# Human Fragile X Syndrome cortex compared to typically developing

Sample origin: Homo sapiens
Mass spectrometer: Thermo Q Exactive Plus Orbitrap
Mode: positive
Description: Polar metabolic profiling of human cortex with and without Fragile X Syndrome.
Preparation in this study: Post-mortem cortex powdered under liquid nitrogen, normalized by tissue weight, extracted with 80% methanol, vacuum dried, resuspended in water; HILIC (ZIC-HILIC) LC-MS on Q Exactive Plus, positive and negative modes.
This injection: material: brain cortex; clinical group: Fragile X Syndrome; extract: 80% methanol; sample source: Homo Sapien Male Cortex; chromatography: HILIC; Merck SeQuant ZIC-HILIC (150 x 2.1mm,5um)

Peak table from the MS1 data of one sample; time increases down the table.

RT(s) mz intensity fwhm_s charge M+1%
670 985.996 1.1e5 15 - -
670 991.179 7.6e4 6 - -
670 178.036 5.7e4 53 - -
670 198.943 4.9e4 16 - -
671 840.649 1.8e5 19 - -
671 627.201 1.7e5 20 - -
671 932.720 1.4e5 26 - -
671 934.830 1.2e5 19 - -
671 295.059 1.1e5 16 - -
671 164.921 7.4e4 19 - -
671 128.107 6.0e4 58 - -
673 988.997 3.6e5 18 - -
673 884.841 3.3e5 25 - -
673 840.499 2.5e5 16 - -
673 988.290 2.2e5 23 - -
673 840.349 1.7e5 22 - -
673 142.939 1.3e5 22 - -
673 202.997 1.0e5 20 - -
673 935.996 7.9e4 18 - -
673 933.109 6.7e4 9 3 246
674 933.608 6.4e5 22 - -
674 987.582 2.0e5 12 - -
674 934.275 1.5e5 19 - -
674 932.606 1.3e5 16 - -
674 883.735 1.2e5 9 - -
674 989.936 1.2e5 16 - -
674 215.016 9.4e4 15 - -
674 990.054 8.9e4 12 - -
674 883.685 8.3e4 12 - -
674 885.682 5.9e4 9 - -
674 193.122 4.3e4 25 - -
676 933.997 5.4e5 19 - -
676 884.893 3.4e5 19 - -
676 884.525 3.1e5 12 - -
676 933.052 1.5e5 23 - -
676 840.399 1.4e5 31 - -
676 933.385 1.2e5 16 - -
677 988.879 5.3e5 22 - -
677 934.053 5.0e5 18 - -
677 884.419 3.1e5 10 - -
677 884.472 3.0e5 18 - -
677 988.349 3.0e5 16 1 23
677 840.549 2.6e5 16 - -
677 932.829 1.8e5 22 - -
677 840.299 1.3e5 18 2 92
677 883.891 1.1e5 18 - -
677 989.234 1.1e5 12 - -
677 989.173 1.1e5 23 - -
677 986.112 8.7e4 9 - -
677 176.962 8.6e4 55 - -
677 936.388 7.9e4 13 - -
677 932.108 6.9e4 13 - -
677 103.753 5.0e4 6 - -
677 125.108 4.5e4 10 - -
679 884.735 4.7e5 26 - -
679 884.682 4.6e5 26 - -
679 884.946 3.0e5 18 - -
679 989.056 2.8e5 12 - -
679 840.750 1.8e5 9 - -
679 932.663 1.7e5 13 - -
679 936.220 1.2e5 16 - -
679 885.841 1.1e5 13 - -
679 277.199 5.6e4 47 - -
680 933.942 6.4e5 25 1 20
680 884.630 4.5e5 20 - -
680 884.788 4.1e5 18 - -
680 934.109 3.4e5 16 - -
680 884.577 2.8e5 31 - -
680 932.775 1.9e5 10 - -
680 932.942 1.9e5 7 - -
680 934.220 1.7e5 12 - -
680 95.061 1.4e5 79 - -
680 464.081 1.3e5 19 - -
680 985.880 1.3e5 10 - -
680 161.096 5.8e4 48 - -
682 933.497 3.5e5 22 - -
682 934.165 2.8e5 9 - -
682 885.051 1.9e5 7 - -
682 932.885 1.4e5 26 - -
682 130.086 1.3e5 20 - -
682 884.366 1.2e5 22 - -
682 883.841 8.5e4 28 - -
682 885.102 7.9e4 12 - -
682 241.180 5.7e4 10 - -
683 988.820 6.4e5 22 - -
683 988.408 4.2e5 26 - -
683 987.819 1.9e5 15 - -
683 987.463 1.7e5 7 - -
683 930.380 1.0e5 18 - -
683 885.945 1.0e5 13 - -
683 136.084 5.0e4 13 - -
684 933.553 4.2e5 29 - -
684 271.143 7.2e4 7 - -
686 988.938 3.8e5 26 - -
686 112.087 1.3e5 34 - -
686 128.954 1.0e5 18 - -
686 161.980 7.1e4 42 - -
686 164.930 6.9e4 7 - -
687 987.757 9.8e4 12 - -
690 690.951 5.1e5 12 - -
